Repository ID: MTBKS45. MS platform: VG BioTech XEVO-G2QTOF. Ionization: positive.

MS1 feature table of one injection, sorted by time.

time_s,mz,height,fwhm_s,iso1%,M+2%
714,234.016,3.0e2,1,-,-
714,182.191,6.1e2,7,-,-
714,279.092,6.1e2,1,-,-
714,368.307,2.7e2,1,-,-
714,359.240,2.6e2,1,-,-
714,231.102,3.7e2,1,-,-
714,289.148,3.6e2,1,-,-
714,289.141,3.3e2,1,-,-
714,234.020,5.3e2,1,-,-
714,249.211,4.3e2,3,-,-
714,139.914,3.1e2,2,-,-
715,375.219,6.1e2,2,-,-
715,354.291,2.7e2,1,-,-
715,196.065,4.7e2,1,-,-
715,232.015,2.7e2,3,-,-
715,409.273,2.6e2,1,-,-
715,287.169,3.7e2,1,-,-
715,233.079,3.6e2,2,-,-
715,429.246,3.5e2,1,-,-
715,234.025,3.2e2,1,-,-
715,359.247,3.2e2,1,-,-
715,217.101,2.8e2,1,-,-
716,174.130,5.0e2,2,-,-
716,171.150,5.1e2,4,-,-
716,103.955,2.8e2,1,-,-
716,375.214,4.5e2,2,-,-
716,234.017,5.2e2,1,-,-
716,354.286,3.0e2,1,-,-
716,234.021,3.9e2,2,-,-
716,229.143,3.7e2,1,-,-
716,391.286,3.9e2,3,-,-
717,174.127,4.9e2,3,-,-
717,245.114,4.7e2,3,-,-
717,251.188,2.7e2,2,-,-
717,429.246,3.3e2,1,-,-
717,375.218,3.6e2,1,-,-
717,104.107,4.3e2,0,-,-
717,251.185,3.0e2,1,-,-
717,215.126,6.3e2,5,-,-
717,146.978,4.2e2,2,-,-
718,245.117,5.1e2,2,-,-
718,249.209,4.0e2,1,-,-
718,429.240,3.8e2,3,-,-
718,368.300,3.7e2,1,-,-
718,231.103,3.2e2,2,-,-
718,457.270,5.1e2,1,-,-
718,375.215,5.5e2,1,31,-
718,289.141,3.4e2,4,-,-
718,262.178,3.0e2,2,-,-
718,233.078,3.9e2,0,-,-
718,234.016,3.3e2,2,-,-
719,217.105,4.1e2,2,-,-
719,173.079,3.0e2,3,-,-
719,280.248,2.8e2,1,-,-
719,229.142,5.2e2,2,-,-
719,419.323,4.3e2,0,-,-
719,158.097,3.3e2,6,-,-
719,102.128,3.0e2,1,-,-
719,170.098,4.9e2,3,-,-
719,215.123,5.7e2,1,-,-
719,231.098,3.8e2,1,-,-
719,245.118,5.2e2,1,-,-
719,249.209,3.2e2,1,-,-
719,112.086,5.2e2,1,-,-
719,196.067,4.4e2,1,-,-
720,289.147,3.6e2,4,-,-
720,441.294,3.2e2,0,-,-
720,187.127,2.7e2,1,-,-
720,245.114,5.2e2,1,-,-
720,419.316,5.2e2,2,-,-
720,368.297,2.8e2,2,-,-
720,103.956,2.7e2,1,-,-
720,174.128,6.2e2,4,-,-
720,104.107,3.1e2,2,-,-
720,173.081,3.0e2,0,-,-
720,354.283,2.8e2,0,-,-
721,171.150,4.9e2,4,-,-
721,102.128,3.7e2,2,-,-
721,280.248,2.7e2,1,-,-
721,217.106,4.8e2,6,-,-
721,174.132,2.7e2,1,-,-
721,375.216,5.8e2,3,16,-
721,229.146,4.3e2,0,-,-
721,273.176,3.4e2,1,-,-
721,234.016,3.0e2,2,-,-
721,368.299,2.8e2,1,-,-
721,249.207,3.3e2,1,-,-
722,457.271,5.4e2,4,-,-
722,130.160,3.6e2,1,-,-
722,233.078,3.5e2,1,-,-
722,245.116,6.1e2,5,-,-
722,359.240,4.3e2,1,-,-
722,368.311,2.7e2,1,-,-
722,419.321,5.7e2,2,-,-
722,229.143,5.7e2,1,-,-
722,182.196,2.9e2,1,-,-
722,287.168,3.6e2,1,-,-
722,112.087,4.9e2,3,-,-
722,249.204,3.6e2,1,-,-
722,207.161,3.4e2,1,-,-
